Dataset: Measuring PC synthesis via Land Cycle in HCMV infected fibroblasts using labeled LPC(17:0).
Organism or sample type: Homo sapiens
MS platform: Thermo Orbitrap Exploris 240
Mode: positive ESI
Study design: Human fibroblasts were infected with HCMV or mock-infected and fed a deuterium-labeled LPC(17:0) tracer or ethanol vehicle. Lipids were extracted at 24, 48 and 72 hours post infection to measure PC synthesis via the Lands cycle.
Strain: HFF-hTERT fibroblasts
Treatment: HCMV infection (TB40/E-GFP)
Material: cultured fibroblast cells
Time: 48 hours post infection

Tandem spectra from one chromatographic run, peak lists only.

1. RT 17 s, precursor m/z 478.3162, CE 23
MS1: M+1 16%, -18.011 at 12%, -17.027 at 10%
"m/z","intensidad (%)"
"437.953","100"
"245.106","89"
"217.822","82"
"196.003","92"
"71.966","91"
"62.903","81"

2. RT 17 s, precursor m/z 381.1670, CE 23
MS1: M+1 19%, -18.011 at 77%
"m/z","intensidad (%)"
"381.167","100"
"379.196","6"
"367.725","5"
"335.865","5"
"177.141","5"
"168.887","7"
"153.836","6"

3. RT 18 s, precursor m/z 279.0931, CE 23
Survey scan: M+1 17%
"m/z","intensidad (%)"
"279.093","100"
"242.575","6"
"213.014","7"
"92.746","6"
"91.834","5"
"88.978","7"
"72.172","5"
"63.331","5"

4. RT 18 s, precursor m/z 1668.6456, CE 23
"m/z","intensidad (%)"
"1076.437","86"
"784.107","97"
"562.581","87"
"527.836","81"
"334.456","100"
"166.434","80"

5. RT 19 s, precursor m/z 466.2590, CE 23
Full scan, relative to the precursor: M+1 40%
"m/z","intensidad (%)"
"266.668","85"
"230.486","87"
"176.840","100"
"107.795","96"
"87.136","94"
"53.749","99"
"53.376","80"

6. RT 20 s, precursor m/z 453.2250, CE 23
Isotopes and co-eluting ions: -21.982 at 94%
"m/z","intensidad (%)"
"453.225","100"
"326.797","16"
"295.783","16"
"295.089","14"
"273.334","15"
"217.761","18"
"94.863","16"
"87.959","17"

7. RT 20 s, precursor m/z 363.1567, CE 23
"m/z","intensidad (%)"
"363.156","100"
"305.164","14"
"270.933","16"
"235.038","15"
"138.923","14"
"106.063","14"
"74.970","15"
"62.984","14"

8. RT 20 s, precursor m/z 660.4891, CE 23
"m/z","intensidad (%)"
"316.267","97"
"156.026","94"
"150.894","92"
"138.969","100"

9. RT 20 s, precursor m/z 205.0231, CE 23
"m/z","intensidad (%)"
"205.023","100"
"173.042","10"
"162.803","9"
"88.979","10"

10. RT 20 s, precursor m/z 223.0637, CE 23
"m/z","intensidad (%)"
"223.064","100"
"162.185","15"
"148.930","16"
"121.112","13"
"81.116","16"
"55.934","15"

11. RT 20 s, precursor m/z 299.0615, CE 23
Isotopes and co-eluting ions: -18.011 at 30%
"m/z","intensidad (%)"
"299.062","94"
"275.923","82"
"225.128","100"
"170.860","65"
"152.019","68"
"109.853","74"

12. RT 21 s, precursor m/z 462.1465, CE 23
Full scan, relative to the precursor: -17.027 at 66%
"m/z","intensidad (%)"
"444.057","86"
"185.882","94"
"160.775","87"
"125.624","92"
"123.271","94"
"121.290","89"
"94.728","100"
"63.894","96"
"59.161","82"

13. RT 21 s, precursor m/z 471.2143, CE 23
"m/z","intensidad (%)"
"471.214","100"
"365.068","15"
"290.820","13"
"202.089","29"
"187.917","16"
"88.978","17"
"72.997","14"
"54.028","13"

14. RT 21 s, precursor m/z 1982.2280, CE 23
"m/z","intensidad (%)"
"1757.787","100"
"605.595","87"
"472.740","75"
"419.678","90"
"402.817","98"
"385.776","78"
"286.595","80"
"253.055","74"
"161.633","72"
"160.903","69"

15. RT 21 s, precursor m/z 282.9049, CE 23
"m/z","intensidad (%)"
"202.089","100"
"172.022","57"
"124.092","51"
"102.965","49"

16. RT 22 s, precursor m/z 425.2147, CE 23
"m/z","intensidad (%)"
"425.216","100"
"420.511","19"
"339.880","18"
"320.818","20"
"118.004","20"
"82.093","21"
"53.966","19"

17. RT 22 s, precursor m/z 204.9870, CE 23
"m/z","intensidad (%)"
"204.987","100"
"202.896","12"
"177.006","10"
"88.978","42"

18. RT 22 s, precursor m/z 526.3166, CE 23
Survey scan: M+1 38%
"m/z","intensidad (%)"
"408.732","100"
"189.944","88"
"140.170","83"
"111.039","92"
"106.025","89"
"68.066","87"

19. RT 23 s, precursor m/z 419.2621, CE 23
"m/z","intensidad (%)"
"315.141","21"
"228.966","100"
"162.192","18"
"51.032","23"

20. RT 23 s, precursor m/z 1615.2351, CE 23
"m/z","intensidad (%)"
"743.187","88"
"689.253","95"
"413.729","82"
"392.962","89"
"280.857","87"
"252.112","100"
"178.274","94"

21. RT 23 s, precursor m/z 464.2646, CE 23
"m/z","intensidad (%)"
"166.828","93"
"141.033","100"
"100.057","92"
"52.956","98"

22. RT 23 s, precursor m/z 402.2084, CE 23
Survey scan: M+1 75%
"m/z","intensidad (%)"
"202.089","100"
"148.862","51"
"108.110","50"
"72.976","51"
"59.006","53"

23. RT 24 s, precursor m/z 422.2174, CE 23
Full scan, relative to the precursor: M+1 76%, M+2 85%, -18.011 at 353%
"m/z","intensidad (%)"
"368.437","82"
"351.422","100"
"279.131","95"
"269.156","85"
"87.095","91"

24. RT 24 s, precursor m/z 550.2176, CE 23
"m/z","intensidad (%)"
"398.243","58"
"321.980","56"
"254.982","66"
"228.967","84"
"202.089","100"
"118.053","59"

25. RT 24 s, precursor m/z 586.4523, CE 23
"m/z","intensidad (%)"
"373.651","17"
"311.724","21"
"228.966","100"
"202.089","28"

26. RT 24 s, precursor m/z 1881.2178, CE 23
"m/z","intensidad (%)"
"1870.614","63"
"1235.386","68"
"765.560","69"
"745.001","62"
"718.016","67"
"689.649","76"
"398.133","57"
"384.659","70"
"202.089","100"

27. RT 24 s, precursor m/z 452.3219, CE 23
"m/z","intensidad (%)"
"388.420","100"
"331.699","84"
"261.733","92"
"225.162","83"
"62.910","75"
"58.050","85"

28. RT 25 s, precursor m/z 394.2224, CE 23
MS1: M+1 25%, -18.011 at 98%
"m/z","intensidad (%)"
"278.311","68"
"246.931","74"
"228.970","100"
"114.088","75"
"99.955","80"
"67.947","97"

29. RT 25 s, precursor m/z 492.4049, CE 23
"m/z","intensidad (%)"
"462.314","21"
"399.486","20"
"307.323","19"
"298.958","19"
"228.966","100"
"202.089","40"
"168.859","20"
"133.869","22"

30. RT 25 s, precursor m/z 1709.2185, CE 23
"m/z","intensidad (%)"
"1640.967","89"
"709.016","84"
"618.160","98"
"553.226","94"
"231.261","100"
"193.965","83"

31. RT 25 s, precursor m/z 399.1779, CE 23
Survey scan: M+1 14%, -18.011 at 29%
"m/z","intensidad (%)"
"399.178","100"
"262.722","2"
"137.145","2"
"51.070","2"

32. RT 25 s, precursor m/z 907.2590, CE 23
"m/z","intensidad (%)"
"355.069","57"
"202.089","100"
"198.933","56"
"175.930","54"
"144.886","50"
"139.071","52"

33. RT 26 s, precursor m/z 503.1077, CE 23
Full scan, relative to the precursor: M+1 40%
"m/z","intensidad (%)"
"415.036","100"
"331.159","30"
"299.062","76"
"281.051","32"
"246.894","35"
"167.055","44"
"149.045","59"
"54.066","36"

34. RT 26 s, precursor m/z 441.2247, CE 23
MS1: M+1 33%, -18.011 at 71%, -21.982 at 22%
"m/z","intensidad (%)"
"441.224","100"
"375.120","3"
"283.326","3"
"228.963","4"
"203.230","3"
"158.824","3"
"158.033","4"
"139.904","3"
"67.974","3"
"51.998","3"

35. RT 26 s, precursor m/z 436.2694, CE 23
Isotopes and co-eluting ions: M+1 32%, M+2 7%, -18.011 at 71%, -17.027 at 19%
"m/z","intensidad (%)"
"379.693","94"
"363.939","100"
"147.887","100"
"59.929","77"
"54.943","87"

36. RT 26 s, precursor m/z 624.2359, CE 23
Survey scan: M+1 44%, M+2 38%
"m/z","intensidad (%)"
"493.978","88"
"370.749","91"
"257.838","91"
"247.739","80"
"130.887","100"

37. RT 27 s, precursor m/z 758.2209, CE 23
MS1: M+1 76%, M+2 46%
"m/z","intensidad (%)"
"503.108","65"
"429.088","56"
"415.037","42"
"359.028","31"
"355.070","42"
"341.019","16"
"299.062","100"
"281.050","46"
"239.096","16"
"221.085","17"

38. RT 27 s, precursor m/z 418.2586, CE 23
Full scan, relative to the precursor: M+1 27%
"m/z","intensidad (%)"
"308.725","96"
"308.139","93"
"287.984","100"
"226.791","100"
"213.122","98"
"58.888","97"

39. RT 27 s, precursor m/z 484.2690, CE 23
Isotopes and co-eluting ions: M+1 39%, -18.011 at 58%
"m/z","intensidad (%)"
"484.275","100"
"386.393","28"
"274.319","25"
"202.066","46"
"135.887","22"
"66.998","28"
"65.077","23"

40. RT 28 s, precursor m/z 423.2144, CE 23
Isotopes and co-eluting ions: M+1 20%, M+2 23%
"m/z","intensidad (%)"
"423.214","100"
"329.285","8"
"326.957","8"
"299.321","6"
"238.065","8"
"133.043","7"
"97.966","6"
"95.024","7"

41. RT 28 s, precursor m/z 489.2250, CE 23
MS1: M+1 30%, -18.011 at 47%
"m/z","intensidad (%)"
"489.225","100"
"470.390","4"
"418.993","7"
"304.863","4"
"304.677","4"
"141.968","4"
"104.991","5"
"62.053","4"
"54.060","4"

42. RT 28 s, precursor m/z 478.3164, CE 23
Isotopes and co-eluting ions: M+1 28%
"m/z","intensidad (%)"
"432.241","65"
"403.116","62"
"382.279","70"
"224.856","59"
"202.089","100"
"173.816","67"
"151.907","64"
"114.985","62"
"88.978","72"

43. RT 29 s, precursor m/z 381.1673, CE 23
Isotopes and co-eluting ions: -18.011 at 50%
"m/z","intensidad (%)"
"381.167","100"
"187.995","7"
"170.306","7"
"99.736","6"
"83.855","7"
"75.683","7"
"70.280","6"
"66.410","7"
"65.832","7"
"58.150","6"

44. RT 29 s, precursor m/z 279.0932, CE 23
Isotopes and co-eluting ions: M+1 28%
"m/z","intensidad (%)"
"279.093","100"
"221.195","6"
"211.231","5"
"202.089","9"
"173.190","5"
"122.049","6"
"75.056","6"
"59.943","5"

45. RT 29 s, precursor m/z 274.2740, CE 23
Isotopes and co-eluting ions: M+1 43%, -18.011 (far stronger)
"m/z","intensidad (%)"
"274.274","100"
"263.166","5"
"237.085","5"
"228.966","6"
"177.998","5"
"151.810","4"
"121.909","5"
"103.853","5"
"86.906","5"
"56.001","5"

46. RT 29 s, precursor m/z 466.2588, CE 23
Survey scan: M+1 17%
"m/z","intensidad (%)"
"456.059","86"
"407.752","93"
"231.065","100"
"103.029","87"
"92.974","80"
"91.905","89"
"88.978","89"
"56.967","81"
"55.028","93"
"52.012","94"

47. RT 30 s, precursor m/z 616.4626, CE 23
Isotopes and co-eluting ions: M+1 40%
"m/z","intensidad (%)"
"530.945","91"
"379.073","96"
"148.882","87"
"133.086","100"

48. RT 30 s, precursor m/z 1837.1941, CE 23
"m/z","intensidad (%)"
"1430.637","19"
"1171.837","20"
"624.423","23"
"589.744","19"
"349.878","19"
"218.460","16"
"217.523","18"
"202.078","100"

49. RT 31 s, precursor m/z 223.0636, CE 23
"m/z","intensidad (%)"
"223.063","67"
"203.081","12"
"202.078","100"
"60.977","14"
"49.978","12"

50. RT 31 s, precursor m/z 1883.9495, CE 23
"m/z","intensidad (%)"
"1816.318","24"
"1423.044","23"
"1305.658","22"
"1038.687","27"
"777.382","23"
"425.571","24"
"282.166","25"
"202.078","100"
"191.788","24"
"167.295","21"

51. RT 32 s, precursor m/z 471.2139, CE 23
"m/z","intensidad (%)"
"471.213","100"
"418.376","14"
"367.379","14"
"202.078","99"
"146.870","14"

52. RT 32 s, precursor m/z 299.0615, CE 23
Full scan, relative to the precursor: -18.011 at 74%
"m/z","intensidad (%)"
"275.295","23"
"225.128","45"
"202.078","100"
"141.920","22"
"88.966","22"
"72.054","26"
"53.918","25"
"53.045","23"

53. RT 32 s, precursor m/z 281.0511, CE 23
"m/z","intensidad (%)"
"281.051","61"
"228.969","32"
"206.834","16"
"203.082","20"
"202.078","100"
"183.911","22"
"67.057","18"
"52.917","17"

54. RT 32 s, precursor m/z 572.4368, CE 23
"m/z","intensidad (%)"
"246.123","17"
"239.215","16"
"202.077","100"
"179.063","17"
"68.886","15"
"62.030","17"

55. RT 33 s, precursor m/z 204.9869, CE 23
"m/z","intensidad (%)"
"204.987","100"
"127.024","12"
"88.978","13"
"54.071","10"

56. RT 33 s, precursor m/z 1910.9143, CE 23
"m/z","intensidad (%)"
"1455.027","95"
"658.754","92"
"431.554","94"
"277.482","81"
"238.010","95"
"153.006","100"

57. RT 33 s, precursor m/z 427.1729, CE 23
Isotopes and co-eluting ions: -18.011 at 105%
"m/z","intensidad (%)"
"427.172","100"
"386.195","16"
"271.280","17"
"142.099","14"
"132.080","17"
"125.158","15"
"116.988","15"
"81.963","16"
"58.078","17"
"54.937","18"

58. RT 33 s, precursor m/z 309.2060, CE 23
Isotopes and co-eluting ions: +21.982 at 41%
"m/z","intensidad (%)"
"253.746","29"
"228.962","100"
"88.031","24"
"77.870","28"
"77.017","28"
"64.886","21"
"58.956","26"

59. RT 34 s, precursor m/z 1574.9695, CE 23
"m/z","intensidad (%)"
"1462.652","42"
"1231.222","43"
"343.552","40"
"312.905","38"
"243.830","39"
"228.965","100"
"204.270","44"

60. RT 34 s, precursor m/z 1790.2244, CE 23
"m/z","intensidad (%)"
"758.774","94"
"698.742","100"
"604.531","97"
"323.227","94"
"295.000","93"
"205.368","89"
